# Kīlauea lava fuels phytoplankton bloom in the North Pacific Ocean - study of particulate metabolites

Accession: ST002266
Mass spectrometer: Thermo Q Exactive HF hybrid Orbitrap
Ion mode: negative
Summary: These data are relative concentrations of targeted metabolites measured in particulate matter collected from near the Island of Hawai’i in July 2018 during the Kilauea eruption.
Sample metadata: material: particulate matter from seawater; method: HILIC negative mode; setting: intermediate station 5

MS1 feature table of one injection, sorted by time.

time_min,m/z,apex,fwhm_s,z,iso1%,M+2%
10.97,254.7704,3.2e5,12,-,-,-
10.97,258.7644,3.2e5,30,-,-,-
10.97,135.9202,1.2e5,12,-,-,-
10.97,93.9220,9.9e4,27,-,-,-
10.97,132.9137,8.0e4,35,-,-,-
10.97,316.7230,6.4e4,7,-,-,-
10.97,368.6652,5.6e4,14,-,-,-
10.99,227.7604,1.2e5,38,-,-,-
10.99,345.1309,8.6e4,9,-,-,-
10.99,96.9271,5.6e4,7,-,-,-
11.00,140.9176,3.3e5,16,-,-,-
11.00,227.7568,1.0e5,5,-,-,-
11.00,94.9300,1.0e5,6,-,-,-
11.00,116.9166,7.3e4,5,-,-,-
11.02,184.8936,2.1e5,4,-,-,-
11.02,197.8078,1.9e5,4,-,-,-
11.02,169.9167,1.5e5,5,-,-,-
11.02,186.8907,1.5e5,5,-,-,-
11.02,138.8593,1.4e5,4,-,-,-
11.02,174.0767,1.2e5,8,-,-,-
11.02,226.9070,1.1e5,4,-,-,-
11.02,84.0080,9.7e4,7,-,-,-
11.02,162.8384,9.3e4,5,-,-,-
11.03,169.8334,3.1e5,4,-,-,-
11.03,167.8361,2.3e5,4,-,-,-
11.03,60.9831,2.1e5,4,-,-,-
11.03,170.8327,2.1e5,5,-,-,-
11.03,110.9335,2.0e5,13,-,-,-
11.03,135.8939,1.9e5,6,-,-,-
11.03,171.8309,1.7e5,4,-,-,-
11.03,195.8107,1.5e5,4,-,-,-
11.03,168.8357,1.4e5,5,-,-,-
11.03,178.9449,1.4e5,11,-,-,-
11.03,172.8298,1.1e5,4,-,-,-
11.03,129.0183,6.4e4,7,-,-,-
11.05,166.9274,2.5e5,35,-,-,-
11.05,168.9246,1.5e5,23,-,-,-
11.05,60.9793,9.9e4,30,-,-,-
11.05,88.0393,8.7e4,9,-,-,-
11.05,153.9477,8.4e4,21,-,-,-
11.05,185.0451,6.1e4,7,-,-,-
11.05,257.9395,5.0e4,5,-,-,-
11.06,61.0169,1.1e5,5,-,-,-
11.06,180.8125,1.1e5,34,-,-,-
11.06,224.9187,1.0e5,24,-,-,-
11.06,117.0184,5.6e4,19,-,-,-
11.06,148.9490,5.3e4,8,-,-,-
11.08,151.9505,1.8e5,23,-,-,-
11.08,91.0581,1.7e5,7,-,-,-
11.08,208.9496,6.4e4,10,-,-,-
11.08,154.0615,5.5e4,6,-,-,-
11.08,82.9530,4.0e4,6,-,-,-
11.09,107.0352,1.9e5,8,-,-,-
11.09,109.0398,1.5e5,4,-,-,-
11.09,96.9534,1.2e5,34,-,-,-
11.09,118.0405,5.5e4,31,-,-,-
11.09,98.0237,4.4e4,11,-,-,-
11.09,98.9729,3.3e4,6,-,-,-
11.11,125.0099,6.5e4,9,-,-,-
11.11,209.9417,6.0e4,32,-,-,-
11.11,72.9920,4.3e4,7,-,-,-
11.11,229.0023,3.8e4,7,-,-,-
11.11,222.9699,3.2e4,6,-,-,-
11.13,155.0585,3.1e5,10,-,-,-
11.13,88.0029,4.8e4,21,-,-,-
11.14,60.8695,2.0e5,20,-,-,-
11.14,61.1146,1.9e5,10,-,-,-
11.14,126.0023,1.2e5,13,-,-,-
11.14,171.0058,6.1e4,8,-,-,-
11.14,226.9158,5.5e4,12,-,-,-
11.14,156.9959,3.4e4,7,-,-,-
11.16,60.9830,3.6e5,9,-,-,-
11.16,152.9470,3.5e5,45,-,-,-
11.16,208.9408,1.8e5,23,-,-,-
11.16,176.8168,1.5e5,27,-,-,-
11.16,79.9562,1.2e5,14,-,-,-
11.16,210.9382,1.2e5,34,-,-,-
11.16,95.9567,1.1e5,26,-,-,-
11.16,167.9281,4.4e4,10,-,-,-
11.17,242.0801,6.4e4,8,-,-,-
11.17,238.8702,3.5e4,6,-,-,-
11.19,228.0703,6.7e4,22,-,-,-
11.19,318.0973,4.2e4,6,-,-,-
11.20,61.1145,1.7e5,4,-,-,-
11.20,66.0087,1.2e5,36,-,-,-
11.20,230.9551,5.0e4,14,-,-,-
11.22,142.9164,1.9e5,33,-,-,-
11.22,127.8964,1.3e5,22,-,-,-
11.22,89.0233,7.8e4,33,-,-,-
11.22,404.5598,6.7e4,29,-,-,-
11.22,310.8980,6.5e4,14,-,-,-
11.22,85.9985,5.9e4,15,-,-,-
11.22,111.0190,4.9e4,8,-,-,-
11.22,129.0548,4.9e4,12,-,-,-
11.22,148.1124,4.0e4,11,-,-,-
11.23,178.8148,1.9e5,53,-,-,-
11.23,77.9685,4.8e4,8,-,-,-
11.25,138.0188,6.7e4,17,-,-,-
11.27,171.8309,5.9e4,20,-,-,-
11.28,154.9465,9.5e4,5,-,-,-
11.28,233.1547,6.5e4,9,-,-,-
11.28,169.1228,6.1e4,7,-,-,-
11.28,311.3989,5.4e4,9,-,-,-
11.28,254.8827,5.0e4,4,-,-,-
11.30,270.0665,6.3e4,21,-,-,-
11.31,61.0077,8.0e4,22,-,-,-
11.33,152.9704,7.1e4,19,-,-,-
11.34,61.1147,3.0e5,13,-,-,-
11.34,60.8695,2.7e5,9,-,-,-
11.34,114.9352,2.6e5,21,-,-,-
11.34,61.0270,1.3e5,25,-,-,-
11.34,180.9421,5.8e4,15,-,-,-
11.34,98.0237,5.2e4,10,-,-,-
11.34,250.9633,4.3e4,10,-,-,-
11.36,61.0170,1.8e5,10,-,-,-
11.36,284.2682,8.2e4,31,-,-,-
11.36,112.9982,6.0e4,9,-,-,-
11.38,60.9667,1.3e5,9,-,-,-
11.38,60.9730,1.1e5,25,-,-,-
11.38,150.9374,4.9e4,5,-,-,-
11.39,114.9008,1.0e5,25,-,-,-
11.39,239.1402,4.1e4,8,-,-,-
11.41,61.0107,1.1e5,9,-,-,-
11.41,218.9698,6.1e4,37,-,-,-
11.41,239.1133,4.3e4,24,-,-,-
11.42,128.0343,5.5e4,15,-,-,-
11.44,114.9352,2.7e5,6,-,-,-
11.44,78.9657,7.5e4,19,-,-,-
11.44,175.0308,5.3e4,9,-,-,-
11.46,85.0284,1.3e5,18,-,-,-
11.46,107.0353,9.0e4,9,-,-,-
11.46,61.0075,8.5e4,42,-,-,-
11.46,85.9985,5.2e4,9,-,-,-
11.47,129.0184,3.3e5,11,-,-,-
11.47,138.9135,4.7e4,12,-,-,-
11.49,207.9530,6.7e4,36,-,-,-
11.50,60.9668,1.0e5,15,-,-,-
11.50,127.0504,6.2e4,7,-,-,-
11.52,61.1146,3.3e5,5,-,-,-
11.53,60.9566,1.5e5,37,-,-,-
11.53,264.9433,8.5e4,12,-,-,-
11.55,115.0754,2.2e5,46,-,-,-
11.56,60.9572,1.2e5,24,-,-,-
11.58,252.8845,7.9e4,28,-,-,-
11.59,377.0865,1.2e5,9,-,-,-
11.59,136.9572,7.1e4,12,-,-,-
11.59,233.1547,6.5e4,8,-,-,-
11.59,138.8592,4.5e4,5,-,-,-
11.61,170.9963,9.7e4,75,-,-,-
11.61,411.0961,8.2e4,8,-,-,-
11.61,178.0366,6.8e4,4,-,-,-
11.61,210.9318,5.1e4,20,-,-,-
11.62,134.9597,2.8e5,66,-,-,-
11.62,399.1554,1.9e5,11,-,-,-
11.62,208.9345,1.7e5,9,-,-,-
11.62,325.0191,1.5e5,7,-,-,-
11.62,159.0655,1.0e5,12,-,-,-
11.62,169.1228,7.0e4,12,-,-,-
11.62,117.9277,7.0e4,64,-,-,-
11.62,199.1701,6.4e4,12,-,-,-
11.62,190.9184,6.2e4,12,-,-,-
11.62,391.0971,5.5e4,9,-,-,-
11.64,289.0422,2.9e5,10,1,19,-
11.64,375.1194,2.8e5,11,-,-,-
11.64,435.0743,1.9e5,8,-,-,-
11.64,154.9467,1.6e5,32,-,-,-
11.64,61.0270,1.6e5,37,-,-,-
11.64,388.1235,1.5e5,9,-,-,-
11.64,61.0096,1.1e5,17,-,-,-
11.64,347.0327,7.4e4,11,-,-,-
11.64,332.1190,6.5e4,9,-,-,-
11.64,175.0307,6.2e4,7,-,-,-
11.64,327.0162,5.8e4,5,-,-,-
11.66,60.8695,3.4e5,8,-,-,-
11.66,341.1095,3.2e5,8,-,-,-
11.66,95.9791,3.1e5,56,-,-,-
11.66,433.0761,2.5e5,7,-,-,-
11.66,280.1043,1.0e5,9,-,-,-
11.66,117.0911,5.2e4,11,-,-,-
11.67,172.9574,2.3e5,43,-,-,-
11.67,194.9055,2.0e5,57,-,-,-
11.67,96.9764,1.8e5,54,-,-,-
11.67,237.1247,1.6e5,41,-,-,-
11.67,353.0846,7.9e4,5,-,-,-
11.67,355.1541,7.5e4,7,-,-,-
11.67,307.0528,6.5e4,9,-,-,-
11.69,254.8823,1.0e5,20,-,-,-
11.69,168.8357,6.1e4,11,-,-,-
11.69,88.0029,5.9e4,17,-,-,-
11.69,148.1125,5.1e4,9,-,-,-
11.72,114.9353,3.1e5,21,-,-,-
11.72,287.1253,2.1e5,9,-,-,-
11.73,116.9335,1.7e5,112,-,-,-
11.75,107.0353,2.2e5,7,-,-,-
11.75,109.0397,1.3e5,7,-,-,-
11.75,132.0558,1.3e5,7,-,-,-
11.75,66.0087,9.9e4,13,-,-,-
11.75,193.9730,7.6e4,15,-,-,-
11.75,147.0292,5.5e4,8,-,-,-
11.75,96.9838,5.2e4,8,-,-,-
11.78,60.9736,9.6e4,54,-,-,-
11.78,348.8813,6.6e4,7,-,-,-
11.78,117.0184,5.1e4,16,-,-,-
11.78,135.8939,4.9e4,7,-,-,-
11.79,138.9136,7.6e4,17,-,-,-
11.79,150.9374,5.3e4,10,-,-,-
11.81,84.0079,6.3e4,21,-,-,-
11.82,83.0239,2.3e5,8,-,-,-
11.82,157.0004,7.4e4,50,-,-,-
11.82,103.0390,7.0e4,44,-,-,-
11.82,169.1228,4.6e4,9,-,-,-
11.84,111.0189,6.0e4,14,-,-,-
11.84,152.9705,5.8e4,8,-,-,-
11.85,114.9352,2.7e5,4,-,-,-
11.85,256.2366,1.2e5,20,-,-,-
11.85,214.8326,5.0e4,6,-,-,-
11.90,61.1146,3.0e5,11,-,-,-
11.90,77.9685,9.5e4,22,-,-,-
11.90,85.9985,6.4e4,20,-,-,-
11.91,114.9352,2.5e5,6,-,-,-
11.93,168.9160,6.2e4,17,-,-,-
11.95,228.0702,9.2e4,35,-,-,-
11.95,348.9132,6.3e4,13,-,-,-
11.95,212.8723,5.5e4,6,-,-,-
11.96,170.9131,1.0e5,6,-,-,-
11.96,87.0076,6.1e4,6,-,-,-
11.96,441.1258,6.0e4,5,-,-,-
11.98,249.9705,1.5e5,88,-,-,-
11.99,61.0077,9.6e4,12,-,-,-
12.02,74.0236,1.8e5,8,-,-,-
12.02,227.7595,9.7e4,7,-,-,-
12.04,60.8695,3.3e5,8,-,-,-
12.04,61.0269,1.7e5,12,-,-,-
12.04,264.9433,6.9e4,42,-,-,-
12.04,157.0502,4.8e4,13,-,-,-
12.05,164.9389,6.5e4,10,-,-,-
12.05,212.8726,5.3e4,6,-,-,-
12.07,169.1229,5.7e4,7,-,-,-
12.08,61.1147,2.7e5,3,-,-,-
12.08,60.9567,1.8e5,33,-,-,-
12.08,212.8345,4.7e4,5,-,-,-
12.10,214.0804,2.6e5,82,-,-,-
12.10,61.0098,1.2e5,27,-,-,-
12.10,214.0485,9.4e4,12,-,-,-
12.10,224.9186,7.5e4,26,-,-,-
12.10,175.0308,5.6e4,9,-,-,-
12.10,114.9006,5.5e4,13,-,-,-
12.11,60.9571,1.4e5,12,-,-,-
12.11,129.0912,8.9e4,17,-,-,-
12.11,233.1546,6.4e4,30,-,-,-
12.11,103.9979,6.0e4,26,-,-,-
12.13,129.0548,7.2e4,12,-,-,-
12.14,61.1148,3.1e5,8,-,-,-
12.14,60.8695,3.0e5,8,-,-,-
12.14,208.9497,1.3e5,12,-,-,-
12.14,117.0183,4.5e4,6,-,-,-
12.16,60.9668,1.2e5,37,-,-,-
12.16,89.0233,7.5e4,37,-,-,-
12.16,311.8977,6.0e4,17,-,-,-
12.18,114.9352,2.7e5,9,-,-,-
12.18,391.0217,1.8e5,10,-,-,-
12.18,61.0168,1.5e5,5,-,-,-
12.18,91.0291,1.1e5,15,-,-,-
12.18,98.0237,7.5e4,12,-,-,-
12.18,228.0700,6.6e4,12,-,-,-
12.19,139.0316,1.6e5,13,-,-,-
12.21,346.0566,2.8e5,11,-,-,-
12.21,61.0087,1.1e5,16,-,-,-
12.21,115.0026,8.1e4,6,-,-,-
12.21,350.0448,7.2e4,8,-,-,-
12.22,109.0397,3.1e5,7,-,-,-
12.22,145.0505,2.4e5,4,-,-,-
12.22,66.0087,1.3e5,20,-,-,-
12.22,118.0403,9.6e4,20,-,-,-
12.22,178.9449,7.2e4,10,-,-,-
12.22,199.1700,6.7e4,50,-,-,-
12.24,60.9758,8.4e4,23,-,-,-
12.24,283.6298,6.9e4,85,-,-,-
12.25,60.9475,1.9e5,62,-,-,-
12.25,61.0359,1.7e5,50,-,-,-
12.25,222.9300,9.3e4,33,-,-,-
12.25,85.0284,8.3e4,24,-,-,-
12.25,76.9969,7.1e4,15,-,-,-
12.27,60.9744,1.1e5,64,-,-,-
12.27,61.0095,9.9e4,6,-,-,-
12.27,84.0079,8.3e4,57,-,-,-
12.27,96.9534,7.6e4,10,-,-,-
12.27,111.0189,6.6e4,18,-,-,-
12.28,218.9698,9.2e4,37,-,-,-
12.28,223.7981,8.1e4,32,-,-,-
12.30,227.7562,1.4e5,50,-,-,-
12.31,114.9352,3.0e5,13,-,-,-
12.31,136.9786,5.3e4,6,-,-,-
12.33,161.9794,9.8e4,24,-,-,-
12.33,117.9277,8.7e4,17,-,-,-
12.36,202.0031,1.3e5,7,-,-,-
12.36,571.7203,6.5e4,5,-,-,-
12.37,96.9764,1.5e5,30,-,-,-
12.37,203.9917,1.3e5,8,-,-,-
12.37,259.0135,9.2e4,31,-,-,-
12.39,244.0165,1.5e5,6,-,-,-
12.39,214.0208,9.1e4,6,-,-,-
12.39,140.9647,9.1e4,31,-,-,-
12.39,205.9889,7.5e4,4,-,-,-
12.40,194.9965,3.2e5,9,-,-,-
12.40,157.9972,9.2e4,59,-,-,-
12.42,60.9669,1.5e5,18,-,-,-
12.42,221.8006,6.8e4,6,-,-,-
12.45,61.1146,3.3e5,11,-,-,-
12.45,335.0993,1.3e5,10,-,-,-
12.47,391.1237,2.0e5,8,-,-,-
12.47,61.0090,1.0e5,22,-,-,-
12.47,76.9969,9.5e4,15,-,-,-
12.48,375.1194,3.3e5,8,-,-,-
12.48,388.1229,1.0e5,8,-,-,-
12.48,227.7592,9.7e4,8,-,-,-
12.48,377.0859,8.6e4,8,-,-,-
12.48,433.0763,7.3e4,8,-,-,-
12.50,193.9730,7.9e4,37,-,-,-
12.51,399.1554,1.8e5,9,-,-,-
12.51,60.9748,1.1e5,65,-,-,-
12.53,114.9352,2.9e5,13,-,-,-
12.53,180.8125,6.2e4,9,-,-,-
12.53,311.3988,4.9e4,6,-,-,-
12.54,103.9979,8.6e4,30,-,-,-
12.56,110.9843,1.4e5,16,-,-,-
12.56,130.9827,1.1e5,29,-,-,-
12.56,89.0233,5.3e4,11,-,-,-
12.59,118.0404,4.6e4,6,-,-,-
12.60,78.9579,1.3e5,41,-,-,-
12.62,60.8694,2.8e5,6,-,-,-
12.62,157.0004,7.8e4,67,-,-,-
12.63,127.8964,1.7e5,94,-,-,-
12.63,270.0663,9.4e4,55,-,-,-
12.65,117.0398,2.8e5,130,-,-,-
12.65,429.1257,2.5e5,8,-,-,-
12.65,133.0174,1.3e5,14,-,-,-
12.65,172.0097,9.4e4,7,-,-,-
12.66,114.9352,2.8e5,6,-,-,-
12.66,155.9997,2.8e5,207,-,-,-
12.66,222.9300,8.7e4,11,-,-,-
12.66,168.9246,7.1e4,10,-,-,-
12.66,154.9468,6.3e4,11,-,-,-
12.68,147.0291,1.1e5,17,-,-,-
12.68,208.9408,7.6e4,12,-,-,-
12.70,134.8642,3.3e5,44,-,-,-
12.70,60.8694,2.9e5,5,-,-,-
12.70,131.0341,1.7e5,13,-,-,-
12.70,115.0027,8.3e4,13,-,-,-
12.73,111.0190,7.4e4,13,-,-,-
12.74,118.0404,6.7e4,12,-,-,-
12.74,310.8980,6.7e4,6,-,-,-
12.74,96.9534,6.3e4,8,-,-,-
12.76,161.0449,1.0e5,6,-,-,-
12.77,61.0018,2.5e5,7,-,-,-
12.77,60.9736,1.2e5,19,-,-,-
12.77,311.8977,9.7e4,14,-,-,-
12.77,212.8346,5.9e4,10,-,-,-
12.79,168.9246,6.8e4,18,-,-,-
12.80,108.9364,2.2e5,37,-,-,-
12.80,61.0270,2.2e5,11,-,-,-
12.82,115.0391,1.1e5,62,-,-,-
12.82,170.9963,6.8e4,7,-,-,-
12.82,228.0701,6.4e4,6,-,-,-
12.85,60.9669,1.8e5,46,-,-,-
12.85,60.9571,1.6e5,16,-,-,-
12.85,61.0364,1.1e5,6,-,-,-
12.85,134.9850,4.0e4,7,-,-,-
12.88,60.8695,3.4e5,12,-,-,-
12.89,109.0397,3.3e5,9,-,-,-
12.89,60.9784,9.0e4,11,-,-,-
12.89,208.9409,6.8e4,9,-,-,-
12.91,61.0037,1.2e5,9,-,-,-
12.92,264.9433,9.0e4,51,-,-,-
12.94,172.9574,1.0e5,5,-,-,-
12.94,164.9388,9.1e4,26,-,-,-
12.95,233.1546,8.9e4,22,-,-,-
12.95,85.0284,7.9e4,9,-,-,-
12.95,157.9972,7.8e4,21,-,-,-
12.95,129.0547,5.3e4,11,-,-,-
12.97,227.7590,9.0e4,9,-,-,-
12.97,129.0184,6.8e4,4,-,-,-
12.97,175.0306,6.4e4,10,-,-,-
12.99,180.8125,5.1e4,21,-,-,-
13.00,61.0105,1.2e5,13,-,-,-
13.00,66.0087,8.7e4,5,-,-,-
13.02,60.8695,3.0e5,8,-,-,-
13.02,162.9762,1.1e5,36,-,-,-
13.02,103.9979,1.1e5,16,-,-,-
13.02,110.9335,8.6e4,40,-,-,-
13.03,191.9753,2.3e5,172,-,-,-
13.03,190.9184,9.5e4,43,-,-,-
13.03,89.0233,9.5e4,17,-,-,-
13.03,112.9221,8.3e4,6,-,-,-
13.06,114.9352,3.1e5,21,-,-,-
13.06,73.0283,2.4e5,11,-,-,-
13.06,284.2684,7.2e4,15,-,-,-
13.06,223.7981,7.1e4,21,-,-,-
13.06,84.0080,6.9e4,10,-,-,-
13.08,140.9647,8.8e4,40,-,-,-
